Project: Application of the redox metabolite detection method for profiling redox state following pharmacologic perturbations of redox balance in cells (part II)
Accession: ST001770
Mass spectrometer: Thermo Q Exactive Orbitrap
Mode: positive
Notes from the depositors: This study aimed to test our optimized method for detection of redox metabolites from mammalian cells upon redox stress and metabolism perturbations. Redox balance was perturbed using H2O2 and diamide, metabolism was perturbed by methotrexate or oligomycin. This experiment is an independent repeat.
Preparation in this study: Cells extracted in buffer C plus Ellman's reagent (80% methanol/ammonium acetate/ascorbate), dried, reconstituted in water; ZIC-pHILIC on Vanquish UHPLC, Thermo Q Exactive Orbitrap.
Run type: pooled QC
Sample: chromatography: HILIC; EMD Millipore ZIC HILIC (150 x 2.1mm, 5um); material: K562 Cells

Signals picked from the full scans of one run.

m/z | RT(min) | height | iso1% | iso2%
159.168 | 16.83 | 1.2e5 | - | -
198.001 | 16.94 | 9.0e4 | - | -
291.639 | 16.94 | 7.1e4 | - | -
146.159 | 16.94 | 5.5e4 | - | -
257.153 | 16.94 | 5.3e4 | - | -
171.100 | 16.94 | 4.9e4 | - | -
212.084 | 16.94 | 4.9e4 | - | -
146.159 | 17.05 | 6.1e4 | - | -
96.957 | 17.09 | 5.3e4 | - | -
119.085 | 17.24 | 1.1e5 | - | -
621.442 | 17.24 | 6.1e4 | - | -
287.221 | 17.27 | 5.4e4 | - | -
120.055 | 17.27 | 5.1e4 | - | -
197.017 | 17.35 | 6.1e4 | - | -
139.112 | 17.35 | 5.5e4 | - | -
219.982 | 17.38 | 5.5e4 | - | -
274.943 | 17.38 | 4.9e4 | - | -
130.159 | 17.45 | 3.4e5 | - | -
285.199 | 17.49 | 5.2e4 | - | -
459.190 | 17.49 | 5.0e4 | - | -
709.933 | 17.56 | 1.6e5 | - | -
158.096 | 17.56 | 8.2e4 | - | -
203.993 | 17.56 | 4.9e4 | - | -
209.153 | 17.56 | 4.7e4 | - | -
621.191 | 17.60 | 5.1e4 | - | -
458.689 | 17.64 | 1.0e5 | - | -
709.790 | 17.64 | 8.2e4 | - | -
621.316 | 17.67 | 9.7e4 | - | -
100.024 | 17.67 | 5.4e4 | - | -
146.159 | 17.67 | 5.4e4 | - | -
143.039 | 17.71 | 2.0e5 | - | -
119.085 | 17.71 | 1.3e5 | - | -
212.084 | 17.78 | 5.2e4 | - | -
459.190 | 17.78 | 5.2e4 | - | -
167.106 | 17.78 | 4.9e4 | - | -
710.219 | 17.82 | 8.2e4 | - | -
428.275 | 17.86 | 6.9e4 | - | -
146.159 | 17.86 | 5.1e4 | - | -
621.442 | 17.89 | 6.5e4 | - | -
709.790 | 17.93 | 6.3e4 | - | -
153.050 | 17.93 | 4.8e4 | - | -
414.005 | 17.97 | 5.1e4 | - | -
296.925 | 18.11 | 9.1e4 | - | -
621.191 | 18.11 | 5.8e4 | - | -
212.084 | 18.11 | 4.9e4 | - | -
220.919 | 18.15 | 6.3e4 | - | -
621.442 | 18.18 | 5.6e4 | - | -
120.023 | 18.18 | 4.9e4 | - | -
710.076 | 18.26 | 9.5e4 | - | -
621.317 | 18.33 | 4.9e4 | - | -
181.939 | 18.37 | 5.6e4 | - | -
362.897 | 18.40 | 4.7e4 | - | -
198.962 | 18.44 | 5.1e4 | - | -
179.106 | 18.48 | 1.4e5 | - | -
710.076 | 18.48 | 7.5e4 | - | -
162.929 | 18.51 | 1.3e5 | - | -
122.006 | 18.51 | 7.2e4 | - | -
146.159 | 18.51 | 6.2e4 | - | -
710.219 | 18.51 | 5.9e4 | - | -
164.930 | 18.55 | 2.9e5 | - | -
186.944 | 18.55 | 2.7e5 | 10 | 17
218.948 | 18.55 | 1.5e5 | - | -
159.117 | 18.55 | 1.1e5 | - | -
304.247 | 18.55 | 8.4e4 | - | -
120.972 | 18.55 | 8.1e4 | - | -
136.950 | 18.55 | 7.3e4 | - | -
144.927 | 18.55 | 6.9e4 | - | -
244.902 | 18.55 | 6.1e4 | - | -
143.107 | 18.55 | 5.4e4 | - | -
202.921 | 18.59 | 2.4e5 | - | -
140.971 | 18.59 | 2.2e5 | - | -
186.912 | 18.59 | 2.0e5 | - | -
226.936 | 18.59 | 1.9e5 | - | -
268.893 | 18.59 | 1.9e5 | - | -
180.964 | 18.59 | 1.6e5 | - | -
206.943 | 18.59 | 6.0e4 | - | -
421.334 | 18.59 | 4.8e4 | - | -
226.904 | 18.62 | 2.0e5 | - | -
292.907 | 18.62 | 1.7e5 | - | -
266.896 | 18.62 | 1.5e5 | - | -
374.857 | 18.62 | 1.3e5 | - | -
358.879 | 18.62 | 1.2e5 | - | -
414.849 | 18.62 | 1.0e5 | - | -
286.927 | 18.62 | 9.2e4 | - | -
332.868 | 18.62 | 8.6e4 | - | -
464.844 | 18.66 | 9.2e4 | - | -
444.851 | 18.66 | 5.6e4 | - | -
418.871 | 18.66 | 5.2e4 | - | -
652.756 | 18.66 | 5.1e4 | - | -
152.128 | 18.70 | 8.4e4 | - | -
484.843 | 18.70 | 6.8e4 | - | -
89.107 | 18.73 | 7.5e4 | - | -
217.104 | 18.73 | 4.8e4 | - | -
223.063 | 18.77 | 6.0e4 | - | -
117.091 | 18.77 | 5.8e4 | - | -
125.096 | 18.77 | 4.9e4 | - | -
128.946 | 18.80 | 2.3e5 | - | -
166.975 | 18.84 | 2.4e5 | - | -
582.272 | 18.84 | 2.1e5 | - | -
128.940 | 18.84 | 1.3e5 | - | -
919.736 | 18.84 | 1.3e5 | - | -
128.936 | 18.84 | 9.6e4 | - | -
128.948 | 18.88 | 9.5e5 | - | -
212.032 | 18.88 | 8.9e5 | - | -
572.819 | 18.88 | 1.7e5 | - | -
647.780 | 18.88 | 1.2e5 | - | -
296.050 | 18.88 | 1.1e5 | - | -
378.878 | 18.88 | 9.2e4 | - | -
463.146 | 18.88 | 8.6e4 | - | -
833.783 | 18.91 | 5.0e5 | - | -
234.929 | 18.91 | 4.0e5 | - | -
793.764 | 18.91 | 3.4e5 | - | -
169.949 | 18.91 | 3.1e5 | - | -
464.856 | 18.91 | 3.0e5 | - | -
753.745 | 18.91 | 1.6e5 | - | -
317.191 | 18.91 | 1.4e5 | - | -
256.058 | 18.91 | 1.3e5 | - | -
84.963 | 18.91 | 1.3e5 | - | -
140.068 | 18.91 | 9.7e4 | - | -
539.846 | 18.95 | 9.5e5 | 10 | -
466.841 | 18.95 | 9.4e5 | - | -
656.801 | 18.95 | 8.2e5 | - | -
844.773 | 18.95 | 8.1e5 | - | -
601.846 | 18.95 | 7.7e5 | - | -
477.845 | 18.95 | 7.4e5 | - | -
413.872 | 18.95 | 6.2e5 | - | -
866.755 | 18.95 | 5.4e5 | - | -
625.784 | 18.95 | 4.4e5 | - | -
751.773 | 18.95 | 4.4e5 | - | -
769.809 | 18.95 | 4.3e5 | - | -
824.765 | 18.95 | 4.0e5 | - | -
128.992 | 18.95 | 3.9e5 | - | -
870.701 | 18.95 | 3.7e5 | - | -
615.812 | 18.95 | 3.6e5 | - | -
447.347 | 18.95 | 3.0e5 | - | -
487.867 | 18.95 | 3.0e5 | - | -
542.321 | 18.95 | 2.9e5 | - | -
157.083 | 18.95 | 2.8e5 | - | -
677.812 | 18.95 | 2.8e5 | 66 | -
102.974 | 18.95 | 2.6e5 | - | -
721.776 | 18.95 | 2.5e5 | - | -
572.803 | 18.95 | 2.5e5 | - | -
700.764 | 18.95 | 2.4e5 | - | -
822.739 | 18.95 | 2.3e5 | - | -
697.320 | 18.95 | 2.2e5 | - | -
404.885 | 18.95 | 2.2e5 | - | -
765.739 | 18.95 | 2.0e5 | - | -
948.763 | 18.95 | 1.9e5 | - | -
572.850 | 18.95 | 1.9e5 | - | -
509.348 | 18.95 | 1.8e5 | - | -
444.872 | 18.95 | 1.7e5 | - | -
425.364 | 18.95 | 1.7e5 | - | -
594.831 | 18.95 | 1.4e5 | - | -
84.081 | 18.95 | 1.0e5 | - | -
374.856 | 18.95 | 9.8e4 | - | -
275.029 | 18.95 | 8.9e4 | - | -
541.819 | 18.98 | 1.1e6 | - | -
906.774 | 18.98 | 1.1e6 | - | -
665.819 | 18.98 | 1.1e6 | - | -
550.837 | 18.98 | 9.8e5 | - | -
928.756 | 18.98 | 8.8e5 | - | -
212.935 | 18.98 | 8.3e5 | - | -
696.818 | 18.98 | 8.0e5 | - | -
634.818 | 18.98 | 7.3e5 | - | -
583.809 | 18.98 | 7.3e5 | - | -
718.801 | 18.98 | 6.5e5 | - | -
360.877 | 18.98 | 5.8e5 | - | -
667.792 | 18.98 | 5.5e5 | - | -
954.682 | 18.98 | 5.3e5 | - | -
559.854 | 18.98 | 5.3e5 | - | -
709.783 | 18.98 | 5.1e5 | - | -
316.187 | 18.98 | 4.8e5 | - | -
813.773 | 18.98 | 4.5e5 | - | -
727.819 | 18.98 | 4.5e5 | - | -
886.763 | 18.98 | 4.3e5 | - | -
848.718 | 18.98 | 3.5e5 | - | -
910.720 | 18.98 | 3.4e5 | - | -
625.800 | 18.98 | 3.3e5 | - | -
866.723 | 18.98 | 3.2e5 | - | -
968.774 | 18.98 | 3.1e5 | - | -
689.773 | 18.98 | 3.0e5 | - | -
908.745 | 18.98 | 2.8e5 | - | -
795.736 | 18.98 | 2.5e5 | - | -
877.746 | 18.98 | 2.5e5 | - | -
252.025 | 18.98 | 2.4e5 | - | -
917.765 | 18.98 | 2.4e5 | - | -
773.754 | 18.98 | 2.2e5 | - | -
298.921 | 18.98 | 1.9e5 | - | -
613.338 | 18.98 | 1.9e5 | - | -
846.745 | 18.98 | 1.7e5 | - | -
730.293 | 18.98 | 1.4e5 | - | -
73.196 | 18.98 | 1.4e5 | - | -
845.274 | 18.98 | 1.2e5 | - | -
750.302 | 18.98 | 1.2e5 | - | -
890.708 | 18.98 | 1.2e5 | - | -
70.753 | 18.98 | 1.0e5 | - | -
553.311 | 18.98 | 9.6e4 | - | -
72.758 | 18.98 | 9.6e4 | - | -
868.727 | 18.98 | 8.5e4 | - | -
77.640 | 18.98 | 7.1e4 | - | -
